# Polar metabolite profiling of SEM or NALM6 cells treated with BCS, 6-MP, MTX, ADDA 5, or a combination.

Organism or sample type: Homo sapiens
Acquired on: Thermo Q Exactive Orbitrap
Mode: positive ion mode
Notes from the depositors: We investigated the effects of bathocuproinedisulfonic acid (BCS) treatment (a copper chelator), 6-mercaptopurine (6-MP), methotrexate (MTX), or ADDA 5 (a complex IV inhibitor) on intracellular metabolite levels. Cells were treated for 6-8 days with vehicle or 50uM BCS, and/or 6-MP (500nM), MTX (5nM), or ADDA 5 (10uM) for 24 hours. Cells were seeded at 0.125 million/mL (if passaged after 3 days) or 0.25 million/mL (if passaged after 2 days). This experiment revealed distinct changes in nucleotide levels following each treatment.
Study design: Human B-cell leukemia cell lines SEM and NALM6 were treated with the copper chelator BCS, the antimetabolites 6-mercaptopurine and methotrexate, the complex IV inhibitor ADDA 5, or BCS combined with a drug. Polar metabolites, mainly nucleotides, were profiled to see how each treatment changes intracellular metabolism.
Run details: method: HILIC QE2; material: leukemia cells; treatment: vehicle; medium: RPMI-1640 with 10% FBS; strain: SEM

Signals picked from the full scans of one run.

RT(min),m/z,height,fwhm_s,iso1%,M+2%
7.57,260.087,2.0e5,12,-,-
7.57,306.263,1.7e5,224,-,-
7.57,199.060,1.6e5,22,-,-
7.57,377.089,1.5e5,13,-,-
7.57,761.586,1.5e5,44,-,-
7.57,406.097,1.1e5,9,-,-
7.59,161.096,1.6e5,31,-,-
7.59,294.117,1.5e5,32,-,-
7.61,150.076,7.1e5,22,-,-
7.61,240.050,3.9e5,48,-,-
7.61,390.120,3.8e5,29,-,-
7.61,233.113,3.1e5,45,-,-
7.61,181.050,1.8e5,22,-,-
7.61,445.978,1.6e5,23,-,-
7.61,393.038,1.5e5,7,-,-
7.64,132.066,7.0e5,25,-,-
7.64,431.094,5.7e5,48,-,-
7.64,154.050,5.3e5,92,-,-
7.64,302.087,4.4e5,38,-,-
7.64,316.113,2.6e5,98,-,-
7.64,399.146,1.5e5,7,-,-
7.64,370.070,1.5e5,9,-,-
7.64,172.133,1.4e5,15,-,-
7.64,301.053,1.4e5,38,-,-
7.64,113.071,1.4e5,18,-,-
7.64,193.061,1.3e5,9,-,-
7.64,445.108,1.3e5,9,-,-
7.66,390.103,3.9e5,51,-,-
7.66,333.129,3.9e5,43,-,-
7.66,232.129,2.3e5,19,-,-
7.66,365.091,1.9e5,34,-,-
7.66,371.072,1.7e5,19,-,-
7.66,433.331,1.4e5,29,-,-
7.66,210.040,1.4e5,9,-,-
7.66,259.064,1.3e5,10,-,-
7.69,125.071,4.8e5,81,-,-
7.69,291.118,3.7e5,63,-,-
7.69,218.085,3.4e5,16,-,-
7.69,304.102,2.8e5,53,-,-
7.69,308.087,2.2e5,21,-,-
7.69,198.076,2.1e5,48,-,-
7.69,227.184,1.7e5,37,-,-
7.69,378.122,1.7e5,15,-,-
7.69,421.335,1.5e5,16,-,-
7.69,119.082,1.5e5,31,-,-
7.69,95.060,1.4e5,12,-,-
7.69,131.082,1.3e5,16,-,-
7.69,123.100,1.3e5,34,-,-
7.69,136.039,1.3e5,19,-,-
7.71,126.055,5.2e5,35,-,-
7.71,580.069,3.0e5,28,-,-
7.71,426.124,2.8e5,19,-,-
7.71,551.108,2.4e5,19,-,-
7.71,380.167,1.7e5,64,-,-
7.71,150.055,1.6e5,9,-,-
7.71,217.071,1.3e5,10,-,-
7.74,327.103,7.6e5,34,-,-
7.74,225.072,7.2e5,35,-,-
7.74,286.055,4.3e5,21,-,-
7.74,261.060,4.3e5,37,-,-
7.74,194.045,1.8e5,38,-,-
7.74,553.124,1.4e5,26,-,-
7.76,252.108,7.4e5,72,-,-
7.76,148.097,2.6e5,13,-,-
7.76,329.048,2.5e5,18,-,-
7.76,208.103,1.8e5,13,-,-
7.76,257.027,1.8e5,10,-,-
7.76,243.061,1.5e5,18,-,-
7.76,401.118,1.4e5,12,-,-
7.76,255.061,1.3e5,10,-,-
7.79,135.077,1.9e5,18,-,-
7.81,289.055,9.3e5,24,-,-
7.81,89.035,8.0e5,16,-,-
7.81,242.066,7.4e5,25,-,-
7.81,415.156,3.6e5,13,-,-
7.81,246.001,2.8e5,34,-,-
7.81,231.061,2.5e5,24,-,-
7.81,143.045,1.5e5,21,-,-
7.81,117.018,1.3e5,21,-,-
7.81,172.024,1.3e5,19,-,-
7.81,254.066,1.1e5,7,-,-
7.84,251.095,9.5e5,75,-,-
7.84,290.087,6.8e5,56,-,-
7.84,400.097,5.0e5,13,-,-
7.84,409.117,3.8e5,41,-,-
7.84,249.080,2.3e5,40,-,-
7.84,322.113,2.3e5,69,-,-
7.84,663.453,2.1e5,85,-,-
7.84,380.119,1.9e5,37,-,-
7.84,334.053,1.9e5,9,-,-
7.84,246.108,1.8e5,21,-,-
7.84,401.069,1.4e5,12,-,-
7.84,176.092,1.4e5,12,-,-
7.84,367.134,1.3e5,26,-,-
7.86,381.091,1.8e5,18,-,-
7.86,568.087,1.6e5,25,-,-
7.86,332.060,1.6e5,12,-,-
7.86,130.159,1.4e5,29,-,-
7.86,397.087,1.3e5,7,-,-
7.88,319.113,6.3e5,28,-,-
7.88,379.087,3.3e5,19,-,-
7.88,406.098,2.0e5,31,-,-
7.88,360.112,1.8e5,22,-,-
7.88,374.070,1.5e5,18,-,-
7.88,234.061,1.4e5,28,-,-
7.88,260.124,1.4e5,21,-,-
7.88,120.070,1.2e5,15,-,-
7.91,415.080,1.2e6,62,-,-
7.91,144.066,1.1e6,32,-,-
7.91,277.090,2.9e5,15,-,-
7.91,236.014,2.6e5,29,-,-
7.91,318.129,2.0e5,22,-,-
7.91,352.087,1.4e5,19,-,-
7.91,431.075,1.0e5,15,-,-
7.93,663.069,3.3e5,12,-,-
7.93,285.108,2.1e5,26,-,-
7.93,195.038,1.7e5,9,-,-
7.96,212.055,4.9e5,88,-,-
7.96,339.082,3.1e5,16,-,-
7.96,371.108,2.8e5,78,-,-
7.96,413.065,2.6e5,51,-,-
7.96,393.113,2.4e5,19,-,-
7.96,252.097,2.0e5,45,-,-
7.96,311.108,2.0e5,29,-,-
7.96,110.024,1.8e5,28,-,-
7.96,352.123,1.5e5,21,-,-
7.96,172.141,1.5e5,21,-,-
7.96,298.053,1.5e5,13,-,-
7.96,452.103,1.4e5,7,-,-
7.96,159.051,1.4e5,12,-,-
7.98,236.076,1.0e6,24,-,-
7.98,173.092,6.5e5,34,-,-
7.98,385.128,4.3e5,15,-,-
7.98,198.089,3.6e5,10,-,-
7.98,444.124,3.1e5,32,-,-
7.98,375.091,1.2e5,10,-,-
8.01,426.096,2.7e5,26,-,-
8.01,146.081,2.5e5,19,-,-
8.01,368.108,2.0e5,47,-,-
8.01,124.087,1.9e5,72,-,-
8.01,343.075,1.8e5,35,-,-
8.01,468.071,1.8e5,15,-,-
8.01,143.057,1.7e5,12,-,-
8.01,427.098,1.6e5,25,-,-
8.01,306.100,1.5e5,12,-,-
8.01,239.149,1.3e5,34,-,-
8.03,525.147,1.1e6,12,29,-
8.03,348.092,8.9e5,26,-,-
8.03,448.120,3.8e5,9,-,-
8.03,370.074,2.2e5,25,-,-
8.03,279.058,1.6e5,18,-,-
8.06,403.098,7.1e5,48,16,-
8.06,346.088,5.3e5,19,-,-
8.06,810.132,3.8e5,13,-,-
8.06,367.017,3.6e5,9,-,-
8.06,369.092,1.7e5,28,-,-
8.06,210.040,1.4e5,26,-,-
8.08,304.113,9.1e5,42,-,-
8.08,247.129,3.8e5,12,-,-
8.08,376.134,3.7e5,50,-,-
8.08,223.071,2.7e5,18,-,-
8.08,330.081,2.5e5,37,-,-
8.08,215.074,2.1e5,21,-,-
8.08,224.076,1.9e5,9,-,-
8.08,395.054,1.6e5,15,-,-
8.08,360.092,1.5e5,31,-,-
8.10,286.103,1.0e6,41,14,-
8.10,417.114,7.8e5,26,19,-
8.10,422.032,2.7e5,9,-,-
8.10,442.109,2.6e5,25,-,-
8.10,244.129,2.0e5,13,-,-
8.10,278.027,2.0e5,12,-,-
8.10,474.082,2.0e5,12,-,-
8.10,344.097,1.9e5,50,-,-
8.10,439.044,1.8e5,18,-,-
8.10,520.104,1.7e5,6,-,-
8.10,195.061,1.6e5,31,-,-
8.10,198.185,1.5e5,38,-,-
8.10,163.080,1.4e5,13,-,-
8.10,428.093,1.1e5,10,-,-
8.13,384.092,3.6e5,18,-,-
8.13,306.129,3.1e5,22,-,-
8.13,753.099,2.4e5,16,-,-
8.13,167.052,1.9e5,10,-,-
8.13,378.122,1.9e5,12,-,-
8.13,194.118,1.8e5,45,-,-
8.13,267.061,1.5e5,13,-,-
8.15,203.056,6.2e5,9,-,-
8.15,237.108,5.3e5,16,-,-
8.15,154.044,3.7e5,12,-,-
8.15,305.134,2.8e5,15,-,-
8.15,264.107,2.5e5,64,-,-
8.15,227.183,1.6e5,10,-,-
8.15,195.123,1.5e5,23,-,-
8.15,459.070,1.4e5,7,-,-
8.18,272.087,6.0e5,34,-,-
8.18,313.066,3.4e5,10,-,-
8.18,215.055,2.9e5,64,-,-
8.18,416.129,2.6e5,41,-,-
8.18,462.135,1.9e5,9,-,-
